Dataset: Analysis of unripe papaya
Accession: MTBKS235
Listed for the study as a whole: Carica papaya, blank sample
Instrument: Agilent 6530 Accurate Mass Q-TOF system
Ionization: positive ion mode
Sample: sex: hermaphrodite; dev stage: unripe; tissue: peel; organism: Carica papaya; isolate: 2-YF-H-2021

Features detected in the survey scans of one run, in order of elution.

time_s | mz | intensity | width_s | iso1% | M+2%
98 | 154.968 | 1.7e3 | 6 | - | -
98 | 143.999 | 1.4e3 | 4 | - | -
98 | 100.954 | 1.2e3 | 6 | - | -
98 | 68.983 | 2.8e3 | 5 | - | -
98 | 129.023 | 2.1e3 | 6 | - | -
98 | 124.963 | 2.0e3 | 13 | - | -
98 | 98.966 | 1.7e3 | 8 | - | -
98 | 413.213 | 1.7e3 | 5 | - | -
99 | 114.983 | 2.5e3 | 12 | - | -
99 | 62.983 | 1.7e3 | 7 | - | -
99 | 152.036 | 1.6e3 | 4 | - | -
99 | 99.969 | 2.3e3 | 10 | - | -
99 | 129.974 | 1.2e3 | 2 | - | -
99 | 149.952 | 2.3e3 | 8 | - | -
99 | 170.066 | 1.4e3 | 3 | - | -
99 | 157.966 | 2.7e3 | 7 | - | -
99 | 172.973 | 1.6e3 | 2 | - | -
100 | 122.053 | 2.6e3 | 17 | - | -
100 | 100.933 | 1.8e3 | 12 | - | -
100 | 142.961 | 2.3e3 | 7 | - | -
100 | 142.053 | 1.5e3 | 6 | - | -
100 | 139.968 | 1.9e3 | 3 | - | -
101 | 178.026 | 1.4e3 | 6 | - | -
101 | 184.984 | 1.4e3 | 11 | - | -
102 | 132.131 | 1.9e3 | 7 | - | -
102 | 117.937 | 1.8e3 | 2 | - | -
102 | 154.967 | 1.8e3 | 4 | - | -
102 | 131.930 | 1.7e3 | 8 | - | -
102 | 139.971 | 1.4e3 | 3 | - | -
102 | 130.005 | 1.2e3 | 3 | - | -
103 | 109.945 | 1.5e3 | 5 | - | -
103 | 142.053 | 1.2e3 | 2 | - | -
103 | 117.935 | 2.0e3 | 4 | - | -
103 | 251.162 | 2.7e3 | 2 | - | -
103 | 111.984 | 2.2e3 | 3 | - | -
104 | 326.126 | 2.2e3 | 4 | - | -
104 | 188.175 | 1.7e3 | 10 | - | -
104 | 111.091 | 1.3e3 | 2 | - | -
104 | 318.129 | 1.8e3 | 5 | - | -
104 | 291.158 | 1.4e3 | 2 | - | -
104 | 125.975 | 1.2e3 | 2 | - | -
104 | 110.071 | 2.4e3 | 4 | - | -
105 | 106.004 | 2.6e3 | 3 | - | -
105 | 148.115 | 1.7e3 | 4 | - | -
105 | 300.117 | 1.5e3 | 3 | - | -
105 | 308.114 | 1.3e3 | 4 | - | -
105 | 99.967 | 1.2e3 | 3 | - | -
105 | 307.196 | 1.8e3 | 7 | - | -
105 | 116.070 | 1.5e3 | 4 | - | -
107 | 227.115 | 2.2e3 | 4 | - | -
107 | 959.964 | 3.0e3 | 8 | - | -
107 | 276.870 | 1.6e3 | 2 | - | -
107 | 147.029 | 1.4e3 | 3 | - | -
107 | 268.853 | 1.4e3 | 3 | - | -
108 | 190.162 | 2.9e3 | 7 | - | -
108 | 610.713 | 1.2e3 | 2 | - | -
108 | 460.770 | 2.2e3 | 2 | - | -
108 | 374.808 | 2.1e3 | 2 | - | -
108 | 626.690 | 1.7e3 | 2 | - | -
108 | 528.753 | 1.6e3 | 2 | - | -
108 | 510.784 | 1.3e3 | 2 | - | -
108 | 352.815 | 2.8e3 | 3 | - | -
108 | 190.911 | 2.1e3 | 3 | - | -
108 | 444.796 | 1.4e3 | 2 | - | -
108 | 246.180 | 1.2e3 | 9 | - | -
109 | 376.895 | 2.9e3 | 2 | - | -
109 | 460.853 | 2.4e3 | 1 | - | -
109 | 628.777 | 2.0e3 | 2 | - | -
109 | 444.879 | 1.3e3 | 2 | - | -
109 | 360.919 | 1.3e3 | 2 | - | -
110 | 462.943 | 1.5e3 | 1 | - | -
110 | 363.006 | 2.8e3 | 1 | - | -
110 | 356.989 | 1.5e3 | 1 | - | -
110 | 373.026 | 1.4e3 | 2 | - | -
110 | 284.137 | 1.3e3 | 1 | - | -
110 | 180.085 | 1.5e3 | 8 | - | -
110 | 541.034 | 1.3e3 | 1 | - | -
110 | 383.083 | 1.2e3 | 2 | - | -
111 | 380.980 | 2.8e3 | 2 | - | -
111 | 548.988 | 2.2e3 | 1 | - | -
111 | 302.063 | 1.8e3 | 2 | - | -
111 | 289.077 | 1.7e3 | 2 | - | -
111 | 351.212 | 1.7e3 | 7 | - | -
111 | 342.131 | 1.7e3 | 1 | - | -
111 | 232.983 | 1.7e3 | 2 | - | -
111 | 298.991 | 1.6e3 | 3 | - | -
111 | 175.975 | 1.4e3 | 6 | - | -
111 | 222.989 | 1.4e3 | 2 | - | -
111 | 222.029 | 2.7e3 | 3 | - | -
111 | 215.101 | 2.0e3 | 7 | - | -
111 | 306.057 | 1.3e3 | 1 | - | -
111 | 320.034 | 1.2e3 | 2 | - | -
112 | 318.027 | 2.8e3 | 4 | - | -
112 | 276.047 | 1.8e3 | 3 | - | -
112 | 231.979 | 1.5e3 | 4 | - | -
112 | 203.100 | 2.9e3 | 4 | - | -
112 | 393.090 | 2.8e3 | 4 | - | -
112 | 317.094 | 2.5e3 | 3 | - | -
112 | 342.136 | 1.9e3 | 3 | - | -
112 | 304.080 | 1.8e3 | 3 | - | -
112 | 228.007 | 2.6e3 | 4 | - | -
112 | 221.084 | 2.4e3 | 4 | - | -
112 | 284.078 | 2.0e3 | 2 | - | -
112 | 304.076 | 1.5e3 | 2 | - | -
112 | 318.123 | 1.5e3 | 3 | - | -
112 | 451.104 | 1.5e3 | 5 | - | -
112 | 466.200 | 1.3e3 | 3 | - | -
112 | 112.956 | 1.2e3 | 5 | - | -
112 | 70.029 | 2.3e3 | 4 | - | -
112 | 202.070 | 1.9e3 | 4 | - | -
112 | 140.955 | 1.6e3 | 4 | - | -
112 | 188.090 | 1.3e3 | 3 | - | -
113 | 451.096 | 1.4e3 | 2 | - | -
113 | 232.986 | 1.2e3 | 3 | - | -
113 | 480.079 | 1.9e3 | 4 | - | -
113 | 457.165 | 1.3e3 | 6 | - | -
113 | 194.045 | 2.0e3 | 2 | - | -
113 | 284.080 | 1.9e3 | 6 | - | -
113 | 261.100 | 1.3e3 | 2 | - | -
113 | 279.107 | 2.5e3 | 4 | - | -
113 | 349.033 | 2.2e3 | 4 | - | -
113 | 354.161 | 1.2e3 | 2 | - | -
114 | 128.953 | 1.5e3 | 5 | - | -
114 | 644.136 | 1.3e3 | 4 | 59 | -
114 | 115.049 | 1.3e3 | 4 | - | -
114 | 239.098 | 1.2e3 | 2 | - | -
114 | 231.097 | 2.0e3 | 4 | - | -
114 | 145.059 | 1.6e3 | 1 | - | -
114 | 99.005 | 2.8e3 | 4 | - | -
114 | 149.079 | 2.7e3 | 2 | - | -
114 | 242.065 | 1.9e3 | 2 | - | -
114 | 172.059 | 1.3e3 | 3 | - | -
114 | 130.966 | 1.2e3 | 2 | - | -
114 | 106.110 | 2.8e3 | 4 | - | -
114 | 241.079 | 2.5e3 | 3 | - | -
114 | 203.147 | 2.2e3 | 5 | - | -
114 | 200.053 | 1.7e3 | 2 | - | -
114 | 154.050 | 1.4e3 | 4 | - | -
114 | 107.053 | 1.2e3 | 3 | - | -
115 | 72.938 | 2.1e3 | 5 | - | -
115 | 142.045 | 1.3e3 | 2 | - | -
115 | 122.056 | 2.8e3 | 3 | - | -
115 | 166.054 | 2.2e3 | 2 | - | -
115 | 132.057 | 1.5e3 | 4 | - | -
115 | 233.982 | 1.5e3 | 1 | - | -
115 | 642.130 | 1.5e3 | 5 | - | -
116 | 195.075 | 1.2e3 | 3 | - | -
116 | 304.149 | 2.8e3 | 3 | - | -
116 | 233.982 | 2.6e3 | 9 | - | -
116 | 367.045 | 2.1e3 | 1 | - | -
116 | 60.045 | 2.0e3 | 2 | - | -
116 | 349.034 | 2.0e3 | 2 | - | -
116 | 202.075 | 1.5e3 | 3 | - | -
117 | 218.067 | 2.9e3 | 2 | - | -
117 | 60.081 | 2.7e3 | 2 | - | -
117 | 241.080 | 2.0e3 | 4 | - | -
117 | 200.041 | 1.7e3 | 3 | - | -
117 | 105.193 | 1.4e3 | 2 | - | -
117 | 172.059 | 1.3e3 | 2 | - | -
117 | 194.043 | 2.3e3 | 3 | - | -
117 | 262.104 | 2.0e3 | 6 | - | -
117 | 959.964 | 1.6e3 | 3 | - | -
117 | 150.062 | 1.2e3 | 2 | - | -
117 | 279.112 | 3.0e3 | 2 | - | -
117 | 529.095 | 1.9e3 | 3 | - | -
117 | 132.060 | 1.4e3 | 3 | - | -
117 | 447.010 | 1.6e3 | 2 | - | -
117 | 256.085 | 1.3e3 | 3 | - | -
118 | 477.178 | 2.2e3 | 1 | - | -
118 | 333.061 | 1.3e3 | 2 | - | -
118 | 208.041 | 2.0e3 | 2 | - | -
118 | 157.998 | 1.8e3 | 2 | - | -
118 | 274.108 | 1.7e3 | 2 | - | -
118 | 275.122 | 1.3e3 | 5 | - | -
118 | 212.086 | 1.4e3 | 3 | - | -
118 | 355.031 | 1.3e3 | 6 | - | -
118 | 168.063 | 1.3e3 | 2 | - | -
118 | 513.029 | 2.0e3 | 6 | - | -
118 | 98.059 | 1.8e3 | 11 | - | -
118 | 290.072 | 1.7e3 | 1 | - | -
118 | 231.102 | 1.3e3 | 4 | - | -
119 | 332.966 | 3.0e3 | 8 | - | -
119 | 250.106 | 2.8e3 | 2 | - | -
119 | 299.062 | 1.7e3 | 2 | - | -
119 | 246.098 | 1.6e3 | 4 | - | -
119 | 205.087 | 1.6e3 | 1 | - | -
119 | 448.168 | 1.5e3 | 3 | - | -
119 | 298.563 | 1.4e3 | 4 | - | -
119 | 295.011 | 3.0e3 | 6 | - | -
119 | 194.078 | 1.8e3 | 4 | - | -
119 | 186.074 | 1.5e3 | 7 | - | -
119 | 269.124 | 1.3e3 | 4 | - | -
119 | 462.181 | 2.9e3 | 4 | - | -
119 | 294.005 | 2.7e3 | 6 | - | -
119 | 190.019 | 2.6e3 | 6 | - | -
119 | 73.028 | 1.5e3 | 8 | - | -
119 | 188.089 | 1.2e3 | 4 | - | -
119 | 191.099 | 1.2e3 | 4 | - | -
119 | 324.015 | 2.5e3 | 5 | - | -
119 | 410.051 | 2.0e3 | 6 | - | -
